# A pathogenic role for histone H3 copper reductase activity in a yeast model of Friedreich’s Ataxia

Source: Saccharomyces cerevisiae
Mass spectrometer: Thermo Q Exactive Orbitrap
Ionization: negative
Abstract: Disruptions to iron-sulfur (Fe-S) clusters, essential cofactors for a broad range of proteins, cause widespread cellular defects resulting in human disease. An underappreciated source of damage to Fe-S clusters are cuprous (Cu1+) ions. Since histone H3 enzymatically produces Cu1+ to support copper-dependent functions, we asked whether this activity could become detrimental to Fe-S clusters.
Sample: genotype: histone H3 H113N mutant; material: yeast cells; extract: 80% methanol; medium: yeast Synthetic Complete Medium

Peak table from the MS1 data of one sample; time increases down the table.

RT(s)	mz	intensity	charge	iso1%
444	370.184	7.2e5	-	-
444	75.007	6.9e5	-	-
444	213.016	6.1e5	-	-
444	262.093	5.5e5	-	-
444	282.065	5.2e5	-	-
444	251.097	3.6e5	-	-
444	97.028	3.5e5	-	-
444	390.144	3.4e5	-	-
444	269.088	3.1e5	-	-
444	277.033	2.3e5	-	-
447	88.030	1.3e6	-	-
447	258.062	1.0e6	-	-
447	83.013	7.7e5	-	-
447	88.042	6.6e5	-	-
447	337.125	6.3e5	-	-
447	320.044	6.0e5	-	-
447	89.014	5.4e5	-	-
447	164.082	4.6e5	-	-
447	99.007	4.4e5	-	-
447	89.001	3.8e5	-	-
447	177.040	3.4e5	-	-
447	113.010	3.1e5	-	-
447	101.012	3.0e5	-	-
447	107.034	2.9e5	-	-
447	229.083	2.2e5	-	-
447	118.999	1.9e5	-	-
450	109.039	1.5e6	-	-
450	325.183	6.6e5	-	-
450	385.146	5.5e5	-	-
450	243.027	5.5e5	-	-
450	362.120	3.9e5	-	-
450	512.119	3.4e5	-	-
450	511.120	3.1e5	-	-
450	86.023	2.5e5	-	-
453	356.150	1.4e6	1	24
453	361.184	1.2e6	-	-
453	318.076	7.9e5	-	-
453	81.281	6.6e5	-	-
453	73.028	5.4e5	-	-
453	187.071	4.9e5	-	-
453	286.050	4.8e5	-	-
456	487.178	1.3e6	1	18
456	248.023	1.1e6	-	-
456	489.132	4.2e5	-	-
456	243.038	3.6e5	-	-
456	245.089	3.4e5	-	-
456	333.178	3.3e5	-	-
456	110.024	3.3e5	-	-
456	459.170	3.1e5	-	-
456	84.044	2.9e5	-	-
456	502.119	2.3e5	-	-
456	307.060	2.0e5	-	-
456	111.008	1.5e5	-	-
458	526.119	1.5e6	-	-
458	842.165	1.1e6	-	-
458	353.156	9.7e5	-	-
458	131.028	9.0e5	-	-
458	100.039	8.7e5	-	-
458	286.116	5.5e5	-	-
458	362.103	5.2e5	-	-
458	107.024	4.4e5	-	-
458	128.047	3.6e5	-	-
461	98.023	1.5e6	-	-
461	101.071	1.3e6	-	-
461	145.010	4.7e5	-	-
461	292.128	4.3e5	-	-
461	128.073	2.6e5	-	-
461	142.038	2.2e5	-	-
464	82.029	1.1e6	-	-
464	302.147	1.1e6	-	-
464	350.102	9.8e5	-	-
464	131.040	8.4e5	-	-
464	319.162	7.9e5	-	-
464	97.039	5.7e5	-	-
464	274.104	5.7e5	-	-
464	250.039	4.4e5	-	-
464	167.043	4.2e5	-	-
464	128.020	3.2e5	-	-
464	467.056	2.9e5	-	-
464	440.178	2.8e5	-	-
464	173.056	2.7e5	-	-
464	89.797	2.0e5	-	-
464	123.055	1.3e5	-	-
467	131.062	1.6e6	-	-
467	242.151	1.3e6	-	-
467	382.550	9.5e5	-	-
467	132.042	9.3e5	-	-
467	161.056	8.9e5	-	-
467	309.109	7.9e5	-	-
467	131.049	7.3e5	-	-
467	270.157	5.8e5	-	-
467	131.005	5.4e5	-	-
467	218.012	4.6e5	-	-
467	277.050	4.3e5	-	-
467	766.108	4.2e5	-	-
467	89.798	4.2e5	-	-
467	131.055	3.0e5	-	-
467	693.119	3.0e5	-	-
467	501.125	2.8e5	-	-
467	131.065	2.5e5	-	-
467	259.141	1.7e5	-	-
467	114.032	1.7e5	-	-
467	256.130	1.6e5	-	-
469	274.141	1.4e6	-	-
469	111.019	1.3e6	-	-
469	407.124	8.6e5	-	-
469	662.603	4.1e5	-	-
469	266.088	3.8e5	-	-
469	128.039	3.6e5	-	-
469	473.162	2.9e5	-	-
469	117.074	9.4e4	-	-
472	237.061	1.4e6	-	-
472	73.568	1.3e6	-	-
472	817.172	8.4e5	-	-
472	202.119	8.0e5	-	-
472	131.060	6.9e5	-	-
472	73.567	3.8e5	-	-
472	131.034	3.2e5	-	-
472	591.171	3.0e5	-	-
472	257.078	2.6e5	-	-
472	73.679	2.6e5	-	-
472	445.113	1.8e5	-	-
472	184.061	1.6e5	-	-
472	128.996	1.5e5	-	-
472	460.143	1.4e5	-	-
475	215.067	1.6e6	-	-
475	250.053	1.3e6	-	-
475	249.068	1.3e6	-	-
475	249.016	9.4e5	-	-
475	248.951	7.0e5	-	-
475	341.108	6.0e5	-	-
475	249.038	5.4e5	-	-
475	271.037	2.8e5	-	-
475	127.087	2.5e5	-	-
475	161.008	1.9e5	-	-
475	193.035	1.6e5	-	-
478	969.186	1.1e6	-	-
478	120.011	8.4e5	-	-
478	188.123	5.7e5	-	-
478	84.008	5.6e5	-	-
478	178.050	2.3e5	-	-
481	191.055	1.6e6	-	-
481	386.114	1.2e6	-	-
481	187.987	1.1e6	-	-
481	189.053	9.3e5	-	-
481	430.140	7.4e5	-	-
481	104.045	6.9e5	-	-
481	249.065	6.1e5	-	-
481	328.059	5.4e5	-	-
481	247.039	5.1e5	-	-
481	201.099	3.0e5	-	-
483	306.110	1.4e6	-	-
483	306.048	1.1e6	-	-
483	104.023	9.9e5	-	-
483	306.223	8.4e5	-	-
483	306.156	5.6e5	-	-
483	104.006	4.0e5	-	-
483	105.031	3.2e5	-	-
483	218.066	2.6e5	-	-
483	210.088	2.1e5	-	-
483	124.039	1.8e5	-	-
486	72.008	1.5e6	-	-
486	521.132	1.4e6	-	-
486	520.101	1.1e6	-	-
486	197.056	6.1e5	-	-
486	153.066	5.6e5	-	-
489	288.066	1.5e6	-	-
489	228.099	4.5e5	-	-
489	102.018	4.0e5	-	-
492	377.113	1.6e6	-	-
492	129.540	1.3e6	-	-
492	135.540	1.3e6	-	-
492	143.045	1.1e6	-	-
492	725.152	1.1e6	-	-
492	254.078	8.1e5	-	-
492	76.770	2.4e5	-	-
494	134.046	1.0e6	-	-
494	91.265	3.9e5	-	-
494	434.135	3.1e5	-	-
494	102.027	3.1e5	-	-
497	423.030	1.6e6	-	-
497	128.018	1.6e6	-	-
497	129.018	1.1e6	-	-
497	570.083	1.1e6	-	-
497	274.152	6.6e5	-	-
497	175.085	6.6e5	-	-
497	102.066	6.4e5	-	-
497	129.031	5.8e5	-	-
497	128.027	5.1e5	-	-
497	85.028	3.8e5	-	-
500	315.081	1.5e6	-	-
500	128.049	1.3e6	-	-
500	127.995	1.2e6	-	-
500	128.029	1.1e6	-	-
500	80.964	3.9e5	-	-
503	246.146	1.1e6	-	-
503	223.028	9.7e5	-	-
503	557.203	6.7e5	-	-
503	102.082	5.9e5	-	-
503	357.134	5.5e5	-	-
505	128.039	1.3e6	-	-
505	516.204	8.9e5	-	-
505	468.129	5.4e5	-	-
505	282.157	4.6e5	-	-
508	304.115	1.6e6	-	-
508	128.019	1.5e6	-	-
508	401.015	1.3e6	-	-
508	218.066	1.3e6	-	-
508	301.065	5.8e5	-	-
508	244.022	5.8e5	-	-
508	301.053	3.8e5	-	-
511	396.134	1.6e6	-	-
511	648.193	1.4e6	1	26
511	132.042	1.2e6	-	-
511	192.033	1.2e6	-	-
511	300.049	1.0e6	-	-
511	310.060	6.6e5	-	-
511	233.030	6.3e5	-	-
511	245.033	4.9e5	-	-
511	131.034	3.3e5	-	-
511	157.061	2.6e5	-	-
514	191.019	1.5e6	-	-
514	344.038	8.0e5	-	-
514	96.008	7.0e5	-	-
514	160.060	2.7e5	-	-
517	269.089	1.5e6	-	-
517	368.120	9.1e5	-	-
517	362.049	8.1e5	-	-
517	273.038	7.0e5	-	-
517	164.071	5.2e5	-	-
517	154.011	4.2e5	-	-
517	387.114	4.2e5	-	-
517	72.008	2.4e5	-	-
517	186.040	2.1e5	-	-
517	102.018	2.1e5	-	-
517	119.053	1.9e5	-	-
520	204.051	1.6e6	-	-
520	202.035	9.5e5	-	-
520	189.040	7.3e5	-	-
520	243.098	5.0e5	-	-
520	290.088	2.4e5	-	-
520	323.055	2.3e5	-	-
520	172.061	1.5e5	-	-
520	188.092	1.2e5	-	-
522	248.077	1.2e6	-	-
522	130.050	6.6e5	-	-
522	271.105	5.9e5	-	-
522	143.034	5.6e5	-	-
522	113.023	5.6e5	-	-
522	445.146	4.5e5	-	-
522	536.095	4.5e5	-	-
522	235.076	4.4e5	-	-
522	129.102	4.3e5	-	-
522	156.029	4.0e5	-	-
522	247.049	2.8e5	-	-
522	320.109	2.7e5	-	-
522	256.236	1.9e5	-	-
522	92.042	1.1e5	-	-
522	132.085	9.5e4	-	-
522	112.998	9.2e4	-	-
525	185.056	1.3e6	-	-
525	465.115	1.1e6	-	-
525	363.098	8.8e5	-	-
525	446.130	6.6e5	-	-
525	117.034	4.6e5	-	-
525	148.043	4.2e5	-	-
525	121.028	2.7e5	-	-
525	630.112	2.7e5	-	-
525	420.108	2.5e5	-	-
525	344.098	2.0e5	-	-
525	100.984	1.7e5	-	-
525	141.066	1.2e5	-	-
525	166.993	1.1e5	-	-
525	138.018	1.1e5	-	-
525	182.988	1.1e5	-	-
525	137.034	1.0e5	-	-
525	112.026	8.8e4	-	-
525	253.086	8.1e4	-	-
525	153.066	5.8e4	-	-
528	468.091	6.8e5	-	-
528	192.013	3.5e5	-	-
528	183.967	2.7e5	-	-
528	307.097	2.1e5	-	-
528	115.058	1.4e5	-	-
528	203.049	1.3e5	-	-
528	95.024	1.2e5	-	-
528	166.036	1.1e5	-	-
528	153.532	1.0e5	-	-
528	84.044	8.9e4	-	-
528	171.138	6.7e4	-	-
531	117.006	1.3e6	-	-
531	175.024	6.9e5	-	-
531	273.157	6.3e5	-	-
531	344.038	5.9e5	-	-
531	146.027	5.8e5	-	-
531	117.008	5.1e5	-	-
531	381.043	5.0e5	-	-
531	493.027	4.0e5	-	-
531	338.055	3.1e5	-	-
531	454.571	3.0e5	-	-
531	260.136	2.8e5	-	-
531	286.104	1.3e5	-	-
531	123.055	1.1e5	-	-
531	287.017	1.0e5	-	-
531	186.113	9.9e4	-	-
531	185.964	9.6e4	-	-
531	112.052	9.1e4	-	-
531	199.169	7.7e4	-	-
534	290.044	1.4e6	1	10
534	476.074	8.0e5	-	-
534	562.182	5.9e5	1	27
534	302.028	4.7e5	-	-
534	346.055	3.6e5	-	-
534	690.127	3.4e5	-	-
534	316.044	3.3e5	-	-
534	466.002	3.2e5	-	-
534	229.083	2.7e5	-	-
534	310.163	2.4e5	-	-
534	776.072	2.2e5	-	-
534	606.235	2.2e5	-	-
534	190.035	1.8e5	-	-
534	628.056	1.6e5	-	-
534	129.054	1.3e5	-	-
534	138.979	1.2e5	-	-
534	365.051	7.8e4	-	-
537	445.123	7.5e5	-	-
537	257.114	5.6e5	-	-
537	301.163	3.8e5	-	-
537	234.061	3.7e5	-	-
537	273.038	3.7e5	-	-
537	103.039	2.7e5	-	-
537	287.147	2.6e5	-	-
537	466.224	2.0e5	-	-
537	306.133	2.0e5	-	-
537	303.131	1.6e5	-	-
537	434.171	1.3e5	-	-
537	263.054	1.1e5	-	-
540	259.141	6.9e5	-	-
540	171.040	4.0e5	-	-
540	189.051	3.1e5	-	-
540	290.099	2.6e5	-	-
540	303.090	1.9e5	-	-
540	281.158	9.6e4	-	-
540	570.181	9.3e4	-	-
540	247.120	8.6e4	-	-
540	527.201	8.3e4	-	-
543	147.066	1.1e6	-	-
543	251.097	1.1e6	1	10
543	155.064	6.4e5	-	-
543	410.150	3.5e5	-	-
543	264.095	3.2e5	-	-
543	418.167	2.6e5	-	-
543	505.161	2.0e5	-	-
543	263.048	1.9e5	-	-
543	263.109	1.5e5	-	-
543	155.058	1.2e5	-	-
543	506.192	1.2e5	-	-
543	217.109	1.1e5	-	-
543	131.089	1.1e5	-	-
543	328.058	9.4e4	-	-
543	237.091	6.0e4	-	-
546	116.034	9.9e5	-	-
546	140.011	9.3e5	-	-
546	175.060	5.9e5	-	-
546	217.119	5.8e5	-	-
546	503.161	5.3e5	-	-
546	237.028	3.8e5	-	-
546	138.066	2.7e5	-	-
546	144.993	2.0e5	-	-
546	103.998	2.0e5	-	-
546	383.113	1.9e5	-	-
546	239.140	1.2e5	-	-
546	161.008	1.2e5	-	-
546	192.059	1.1e5	-	-
546	228.027	1.0e5	-	-
546	154.082	9.4e4	-	-
546	176.056	6.6e4	-	-
549	167.996	1.5e6	-	-
549	347.040	1.3e6	-	-
549	78.957	1.3e6	-	-
549	225.088	7.8e5	-	-
549	103.002	6.9e5	-	-
549	134.027	4.6e5	-	-
549	261.109	1.7e5	-	-
549	237.055	1.2e5	-	-
551	235.076	1.2e6	-	-
551	326.988	8.7e5	-	-
551	246.073	6.0e5	-	-
551	225.061	4.1e5	-	-
551	221.023	4.0e5	-	-
551	96.941	2.9e5	-	-
551	99.027	6.2e4	-	-
554	244.022	8.9e5	-	-
554	194.953	7.6e5	-	-
554	252.039	6.3e5	-	-
554	503.133	6.3e5	-	-
554	96.963	6.3e5	-	-
554	850.959	5.0e5	-	-
554	308.058	3.9e5	-	-
554	379.085	3.2e5	-	-
